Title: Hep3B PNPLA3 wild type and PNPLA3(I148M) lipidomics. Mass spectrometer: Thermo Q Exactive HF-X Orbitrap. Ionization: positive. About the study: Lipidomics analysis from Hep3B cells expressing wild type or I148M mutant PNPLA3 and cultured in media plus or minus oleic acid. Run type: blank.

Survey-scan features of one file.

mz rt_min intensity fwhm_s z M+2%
273.1847 23.32 5.7e5 299 - -
257.1361 23.36 2.1e5 120 - -
739.7031 23.40 3.8e5 101 - -
392.2875 23.40 2.6e5 240 - -
231.0932 23.43 4.0e5 468 - -
537.5062 23.48 3.9e5 178 - -
539.4469 23.54 4.8e5 211 - -
720.6518 23.54 3.3e5 229 - -
731.6615 23.55 2.4e5 40 - -
760.6746 23.57 4.2e5 26 - -
664.6429 23.57 4.0e5 215 - -
701.6905 23.57 2.7e5 97 - -
525.4697 23.63 2.6e5 175 - -
733.5498 23.63 2.2e5 44 - -
493.4771 23.64 2.4e5 123 - -
314.1466 23.65 2.0e5 35 - -
228.2322 23.79 2.3e5 322 - -
214.4048 23.80 2.3e5 14 - -
635.5776 23.83 2.1e5 73 - -
697.6460 23.85 2.8e5 53 - -
747.6621 23.88 8.3e5 590 - -
758.6766 23.89 3.7e5 128 - -
645.6291 23.92 3.9e5 74 - -
675.6223 24.01 2.1e5 66 - -
420.3185 24.04 5.3e5 263 - -
272.1548 24.04 2.9e5 25 - -
726.6578 24.05 2.1e5 186 - -
731.6869 24.07 2.1e5 11 - -
740.5769 24.08 2.8e5 56 - -
202.1801 24.10 2.9e5 158 - -
234.0971 24.11 1.1e6 404 - -
256.2633 24.11 6.1e5 403 - -
579.5146 24.11 3.2e5 68 - -
500.3790 24.13 2.3e5 92 - -
760.6747 24.16 4.8e5 11 - -
568.4809 24.16 2.5e5 82 - -
481.4435 24.20 3.7e5 199 - -
214.4091 24.20 3.1e5 24 - -
607.3912 24.20 2.3e5 45 - -
313.3211 24.23 1.5e6 645 - -
385.3294 24.23 3.1e5 116 - -
717.5558 24.23 2.1e5 232 - -
280.0966 24.26 2.5e5 29 - -
740.7045 24.26 2.3e5 25 - -
327.0780 24.26 2.2e5 46 - -
814.7741 24.27 2.2e5 39 - -
716.6646 24.29 2.1e5 40 - -
759.6728 24.30 1.2e6 389 - -
232.1543 24.30 2.9e5 126 - -
1012.9164 24.30 2.1e5 89 - -
214.4095 24.33 2.9e5 5 - -
705.6350 24.35 2.6e5 35 - -
623.5407 24.36 3.2e5 195 - -
680.6382 24.36 2.9e5 83 - -
745.6955 24.36 2.4e5 53 - -
725.6875 24.38 1.4e6 682 - -
400.3207 24.38 4.4e5 361 1 -
674.6191 24.38 4.2e5 323 - -
679.6347 24.41 5.7e5 389 - -
214.4105 24.44 3.0e5 6 - -
521.5088 24.49 2.4e5 63 - -
214.4138 24.52 2.4e5 4 - -
621.5996 24.52 2.4e5 93 - -
303.1800 24.57 2.3e5 70 - -
651.5721 24.60 2.5e5 119 - -
553.5006 24.63 2.3e5 29 - -
1042.9401 24.67 2.2e5 72 - -
718.6166 24.69 3.9e5 289 - -
339.3451 24.69 3.0e5 240 - -
716.6300 24.70 3.7e5 137 - -
604.3843 24.70 3.1e5 88 1 -
517.2561 24.72 4.0e5 189 1 -
213.1096 24.76 5.0e5 224 - -
312.9881 24.76 2.2e5 258 - -
760.6726 24.77 4.1e5 11 - -
831.7739 24.77 2.4e5 52 - -
607.5459 24.77 2.2e5 79 - -
302.2688 24.80 2.6e5 178 - -
641.5953 24.80 2.4e5 19 - -
214.4106 24.83 2.9e5 22 - -
726.6905 24.85 7.3e5 599 - -
593.5683 24.85 2.8e5 29 - -
699.6034 24.86 2.4e6 475 - -
271.1514 24.86 1.8e6 623 - -
595.5085 24.86 4.0e5 195 - -
684.6611 24.92 2.5e5 79 - -
609.5250 24.94 2.3e5 50 - -
214.4143 24.95 2.6e5 16 - -
504.0409 24.98 7.8e5 9 1 41
487.0145 24.98 3.4e5 10 - -
262.0502 24.98 2.8e5 6 - -
573.2959 24.98 2.3e5 155 - -
745.6563 25.00 7.0e6 703 1 -
551.4832 25.00 4.3e5 99 - -
547.0720 25.00 3.0e5 9 - -
355.2821 25.00 2.1e5 9 - -
217.1046 25.01 1.3e6 143 - -
441.2975 25.01 4.9e5 124 - -
273.1672 25.01 3.9e5 132 - -
533.3412 25.01 2.6e5 4 - -
